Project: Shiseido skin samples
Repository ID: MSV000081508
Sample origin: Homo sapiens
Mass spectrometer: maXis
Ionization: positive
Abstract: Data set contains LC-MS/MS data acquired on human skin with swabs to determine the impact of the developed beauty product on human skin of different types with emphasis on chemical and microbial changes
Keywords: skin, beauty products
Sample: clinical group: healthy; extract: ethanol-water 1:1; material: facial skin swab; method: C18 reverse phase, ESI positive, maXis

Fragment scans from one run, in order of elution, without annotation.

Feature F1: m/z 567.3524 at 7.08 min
117.0912:10 133.0841:20 174.0732:14 175.0758:7 199.1202:8 243.1547:8 283.1852:9 287.1745:9 311.2950:32 349.2270:7 371.2273:7 402.2698:9 420.8416:8 423.2487:9 460.2548:7 547.6353:7 560.6818:7 567.3493:100

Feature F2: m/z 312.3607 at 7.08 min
123.1168:9 141.1657:10 230.9456:5 239.2414:4 241.2036:8 292.2822:2 312.3622:100

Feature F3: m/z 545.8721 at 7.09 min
101.0746:32 133.0881:40 166.0883:30 173.0550:32 175.0960:31 183.0601:29 206.1339:30 215.1464:29 251.2546:28 273.1720:36 289.0608:32 311.2943:100 312.3003:28 327.2532:49 377.2136:28 390.2563:33 399.3350:28 545.8788:31

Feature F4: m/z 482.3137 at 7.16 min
133.0826:14 135.0996:12 144.0763:19 165.1574:13 177.1104:16 205.0144:14 253.0659:16 261.8941:16 323.8228:12 330.8047:14 338.2874:16 410.8398:12 463.2527:14 467.8739:14 479.8104:20 480.2974:13 480.8011:15 482.3131:100

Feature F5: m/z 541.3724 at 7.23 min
133.0847:11 185.9078:8 262.8499:7 293.0655:7 293.1747:6 327.2020:15 328.2096:8 329.2183:6 339.0753:9 341.2240:7 368.9590:9 377.2202:9 447.9539:10 457.3481:7 498.4947:8 513.2249:6 523.3572:8 541.3721:100

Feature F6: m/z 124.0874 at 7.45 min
123.0915:10 124.0365:12 124.0876:100 124.1305:9

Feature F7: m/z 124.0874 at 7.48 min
123.0917:31 124.0372:6 124.0875:100

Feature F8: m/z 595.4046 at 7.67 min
89.0591:34 102.0655:40 117.0923:79 269.2843:43 287.1411:38 300.2209:31 311.2989:43 312.2931:45 355.2690:32 387.2558:46 413.3984:32 562.3729:100 562.8887:30 570.8902:33 592.3782:49 592.8621:49 593.3645:31 593.3973:37

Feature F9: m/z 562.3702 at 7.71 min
89.0620:5 133.0850:5 134.0893:4 177.1103:5 210.1150:3 211.1251:3 221.1391:3 232.1362:3 276.1613:3 309.2792:5 375.1920:3 551.3732:6 551.8740:4 559.8906:6 560.1422:3 560.3843:3 560.7988:4 562.3714:100

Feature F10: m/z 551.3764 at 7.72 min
119.9562:18 127.1506:18 157.1213:20 221.1456:23 289.1167:20 298.2820:18 311.3042:32 377.2323:29 433.9415:20 518.3472:19 518.8567:22 528.0004:19 529.4904:22 536.9905:100 537.5015:26 547.3436:22 548.3430:38 549.3864:20

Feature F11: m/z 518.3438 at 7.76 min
185.9413:12 250.9264:24 295.8704:16 306.8115:20 309.2816:23 309.3084:13 313.2798:14 313.3069:17 362.2262:19 377.2292:12 481.3474:18 484.3580:13 503.3889:14 507.4824:16 507.5365:19 507.8504:17 515.0539:13 518.3432:100

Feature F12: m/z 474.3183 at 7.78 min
89.0593:8 133.0863:8 166.0946:3 177.1136:6 188.1023:5 241.1475:3 300.2354:3 351.2033:7 351.6992:3 419.2358:3 448.8127:3 463.3223:4 463.8292:3 464.3208:4 471.3123:4 471.8476:4 472.3462:3 474.3160:100

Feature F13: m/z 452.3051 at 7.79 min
133.0824:10 135.0862:10 160.9937:7 177.1285:15 287.0591:11 289.1632:12 321.9561:8 327.2349:8 333.1876:13 419.2375:7 441.2944:12 445.1395:5 450.7994:14 452.3058:100

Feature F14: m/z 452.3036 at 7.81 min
184.8920:10 301.1364:9 329.1833:13 331.3254:17 340.8745:11 343.2387:12 358.0845:2 359.2785:10 391.1886:8 445.8619:6 449.8027:14 449.8360:16 452.3091:100

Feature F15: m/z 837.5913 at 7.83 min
133.0923:2 134.0944:1 137.0946:2 218.0966:2 231.0641:1 342.0820:1 344.7659:2 375.2279:1 582.8081:2 664.2328:1 675.9830:1 733.4386:2 773.0918:1 796.0144:2 808.0170:2 833.6408:2 835.5803:6 837.5924:100

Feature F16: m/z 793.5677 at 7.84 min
223.0345:1 303.1927:1 309.2777:1 311.2894:1 340.8025:1 407.3142:1 424.2006:1 446.2410:1 471.1488:1 513.3574:1 693.9490:1 739.4997:1 786.1583:1 789.5300:1 790.6395:2 791.5544:2 791.6163:1 793.5644:100

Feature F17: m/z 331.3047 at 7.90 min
121.0663:18 131.0866:15 147.0853:19 189.0818:15 227.1540:2 248.0594:18 252.2777:18 256.8176:12 263.0851:7 294.0557:11 311.2889:14 313.2973:39 331.3016:100

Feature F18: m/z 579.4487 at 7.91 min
133.0831:17 135.1169:14 189.1111:11 191.9823:15 280.0911:10 294.8672:9 311.2979:100 338.8182:12 384.3485:14 415.3468:9 421.3166:9 429.3590:19 464.2711:9 466.3713:9 555.9951:9 576.3482:10 577.3809:8 579.4493:18

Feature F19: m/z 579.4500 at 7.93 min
133.0863:26 196.8615:19 200.1768:20 220.9068:19 273.1723:24 283.2648:24 295.1014:21 301.0573:18 311.2514:21 311.2939:100 341.3183:18 344.8216:19 375.2346:24 484.8261:19 537.1946:19 549.6700:23 550.3442:24 571.3255:17

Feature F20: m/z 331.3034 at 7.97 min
79.0295:9 113.0272:13 131.0879:20 162.9050:8 291.8855:11 293.8737:7 303.2717:10 304.8673:3 313.3040:7 313.3414:11 329.2125:8 329.2299:9 331.3021:100

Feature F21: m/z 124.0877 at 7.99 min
123.0935:13 124.0431:5 124.0864:100

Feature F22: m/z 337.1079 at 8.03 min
336.1544:23 336.8956:4 337.1031:100

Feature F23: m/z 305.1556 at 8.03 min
128.0833:20 139.9355:40 210.8840:94 235.8910:93 242.0427:100 262.1039:70 263.8949:51 283.8960:88 285.9019:70 303.2417:72

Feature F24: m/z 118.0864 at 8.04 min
118.0851:100 118.1097:14

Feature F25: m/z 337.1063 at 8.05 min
243.1024:11 278.8286:15 337.1025:100

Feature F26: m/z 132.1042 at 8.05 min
86.0998:97 101.0473:28 115.8642:36 115.9626:100 132.1049:56

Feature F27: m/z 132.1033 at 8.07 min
86.0596:26 86.0969:51 110.0118:33 124.9636:27 132.1002:100

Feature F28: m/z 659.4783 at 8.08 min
111.1189:21 117.0905:18 186.8957:15 201.0739:17 269.8702:18 284.8093:17 353.8753:19 455.2520:16 484.3663:15 493.3663:17 541.4050:28 547.3517:24 633.5935:17 639.2500:19 644.5723:17 655.9365:19 656.9278:44 659.4773:100

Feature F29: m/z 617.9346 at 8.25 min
113.0589:19 171.1393:24 188.1049:17 227.9294:17 243.1256:25 265.1552:29 300.1068:22 359.2689:19 377.0661:19 385.2415:19 404.7368:23 479.2408:19 529.3798:22 571.3240:17 614.3255:17 614.4373:18 615.4407:100 617.9304:31

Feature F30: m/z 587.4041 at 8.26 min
117.0898:32 133.0874:100 155.1765:40 157.0963:38 177.1215:50 189.1664:35 218.9226:40 258.1789:35 280.1577:34 285.8072:33 341.3344:37 380.7755:36 385.3661:47 397.7433:35 421.2450:50 521.7061:36 554.3620:38 585.4357:47

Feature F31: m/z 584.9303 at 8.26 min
133.0843:15 177.1088:19 243.1286:26 243.1518:18 260.1811:17 383.1226:19 386.3717:24 437.2255:29 447.2478:20 457.3222:19 471.3535:23 519.8857:16 549.7687:21 569.3156:32 582.6636:23 583.3515:32 583.4214:100 584.9333:29

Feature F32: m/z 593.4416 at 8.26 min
89.0582:64 133.0878:46 135.1161:21 164.9687:23 177.1154:22 227.1961:29 276.1525:25 333.1897:30 363.8264:20 378.2245:21 402.2896:24 408.8252:24 427.1541:28 456.3402:22 572.3352:23 582.8628:21 584.9165:22 587.4072:100

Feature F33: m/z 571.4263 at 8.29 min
111.1149:35 133.0869:73 133.1179:37 133.1732:36 177.1101:34 183.2108:31 198.2271:29 210.1110:31 221.1401:63 232.1243:36 243.1544:31 377.7875:35 469.3773:33 561.3478:33 565.3875:44 569.3194:46 569.3945:100 571.4202:41

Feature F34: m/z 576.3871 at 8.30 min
89.0552:5 117.0907:6 177.1131:6 184.8893:4 254.2866:6 265.1663:5 320.1814:4 439.2500:4 439.7523:5 445.2834:5 469.3967:5 502.3484:6 542.4880:6 563.1544:5 565.4005:5 573.2695:5 573.8996:10 576.3848:100

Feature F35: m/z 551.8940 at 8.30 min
86.1067:35 89.0603:71 133.0861:100 166.0886:32 254.1373:37 299.1765:31 324.8358:32 341.3443:36 358.2689:32 377.2138:32 408.4573:33 419.2211:36 527.2999:35 527.9934:58 536.9945:64 537.5052:43 543.3812:87 551.8896:65

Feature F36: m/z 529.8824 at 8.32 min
89.0590:100 133.0845:50 166.0879:40 173.0675:26 177.1147:61 184.2137:25 188.1092:31 257.1377:25 341.3358:34 343.3427:27 395.2230:39 473.1932:31 481.2704:25 489.4111:24 511.3828:31 521.3666:55 521.8708:70 525.2810:43

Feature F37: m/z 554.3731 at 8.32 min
169.1992:13 195.1315:12 199.0958:18 209.9090:13 254.9738:14 333.1870:14 387.1025:12 422.2428:14 445.7832:11 493.3592:12 527.9980:21 542.5009:16 543.8915:11 544.3877:16 551.3711:11 551.9062:21 552.8586:11 554.3719:100

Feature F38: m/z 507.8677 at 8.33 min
85.1041:48 89.0592:37 97.0992:22 128.1547:20 129.0925:22 133.0858:100 177.1224:34 195.2153:24 221.1406:26 298.1642:20 338.9404:19 341.3514:23 346.7889:18 420.7879:19 464.2478:24 471.3374:26 481.2833:20 499.3645:48

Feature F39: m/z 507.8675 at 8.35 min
85.1014:34 89.0620:34 111.1147:29 133.0862:100 177.1136:72 210.1192:37 249.2040:25 260.1222:30 333.1863:25 341.7827:27 373.2250:24 387.2354:26 387.2678:25 410.2011:24 466.7478:22 481.1946:27 499.3626:25 499.3789:29

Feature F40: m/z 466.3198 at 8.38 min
99.1152:19 142.9368:20 166.0887:23 175.0005:22 232.1318:24 233.0676:17 251.8797:21 275.0054:18 276.7803:23 289.1509:18 298.8926:22 330.8989:16 336.8064:22 392.2858:32 419.2554:20 422.7760:21 451.3660:24 466.3142:100

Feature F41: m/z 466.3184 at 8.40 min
202.8527:10 237.0195:12 256.2725:12 275.2602:12 285.9953:16 329.1888:11 352.8097:12 359.1916:7 407.7951:11 448.3310:13 451.3133:11 451.3810:12 453.7687:4 466.3249:100

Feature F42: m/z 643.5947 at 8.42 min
155.0189:25 171.0186:40 175.1302:25 183.2187:33 208.9143:27 214.1213:39 303.1643:31 391.3125:94 445.7905:27 479.3228:26 557.9035:43 561.3447:25 584.5027:30 597.4828:25 603.4045:25 640.6250:27 641.4766:100 643.5889:86

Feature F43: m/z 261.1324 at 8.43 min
158.0094:17 202.9823:9 214.1316:10 224.9076:8 251.9093:10 256.8947:9 261.1321:100

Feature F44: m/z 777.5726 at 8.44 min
107.0737:3 132.1017:2 133.0879:3 171.1330:5 284.8163:2 309.2787:4 309.3021:3 342.2201:3 343.7982:3 344.7816:3 346.8009:2 350.2655:2 475.0204:2 564.3383:2 734.7740:2 769.8089:4 775.5327:5 777.5696:100

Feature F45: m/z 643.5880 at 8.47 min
171.0139:63 173.0015:26 179.0561:25 242.8542:26 256.2296:35 307.9464:27 351.2427:32 363.8602:26 385.1806:24 391.3071:45 392.8309:25 453.7566:30 547.2900:26 640.3027:24 641.4133:74 641.8973:24 642.0458:31 643.5823:100

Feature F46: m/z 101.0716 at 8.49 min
101.0707:100 101.2161:5

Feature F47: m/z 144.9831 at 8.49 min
103.9553:12 106.0911:4 121.9692:59 122.9722:16 144.9804:100

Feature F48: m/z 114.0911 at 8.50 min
114.0905:100 114.1160:13

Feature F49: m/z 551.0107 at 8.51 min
85.1016:31 95.0093:29 133.9800:32 178.9404:28 220.9934:26 225.0450:38 257.8920:28 257.9457:38 282.2836:29 319.9369:26 371.0932:33 462.0221:36 481.9980:33 510.3382:43 529.0035:40 536.5264:28 536.9930:100 537.5056:38

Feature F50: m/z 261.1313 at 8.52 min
155.9854:16 175.0742:20 177.1138:14 202.0936:16 243.1861:13 249.9127:11 261.1323:100

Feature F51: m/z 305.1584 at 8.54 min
95.0834:19 148.9705:15 176.1509:18 246.1487:12 247.2010:14 249.2006:16 263.8882:13 264.8905:11 275.1451:10 282.9008:13 287.1974:13 297.9214:16 303.1645:8 305.1628:100

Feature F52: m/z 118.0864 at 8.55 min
118.0859:100

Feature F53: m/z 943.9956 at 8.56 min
178.9087:7 309.2937:10 311.2941:8 344.2497:8 462.3315:12 484.7611:8 503.2765:7 543.2899:8 546.1940:7 591.9482:8 641.2783:7 855.2591:8 899.8819:8 906.5917:8 909.6068:7 925.6301:7 942.1132:9 943.9955:100

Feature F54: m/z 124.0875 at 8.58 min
83.0615:2 124.0871:100

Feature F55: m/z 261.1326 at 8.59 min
161.0832:3 200.0422:23 221.8827:19 261.1292:100

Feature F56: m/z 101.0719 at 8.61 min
100.0767:25 101.0713:100 101.1019:19

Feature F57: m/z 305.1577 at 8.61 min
90.9767:20 216.8734:16 220.1828:20 245.9533:15 253.9033:13 263.8911:11 280.9078:12 281.8995:30 285.1312:8 303.1684:10 305.1551:100

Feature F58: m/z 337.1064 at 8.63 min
162.0539:10 199.0936:11 250.1821:13 279.2369:9 307.8733:9 313.8673:11 318.2763:6 335.1685:16 335.2430:11 337.1063:100

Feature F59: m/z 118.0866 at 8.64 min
99.5137:26 118.0865:100

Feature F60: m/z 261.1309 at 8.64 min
183.0976:100 219.8925:29
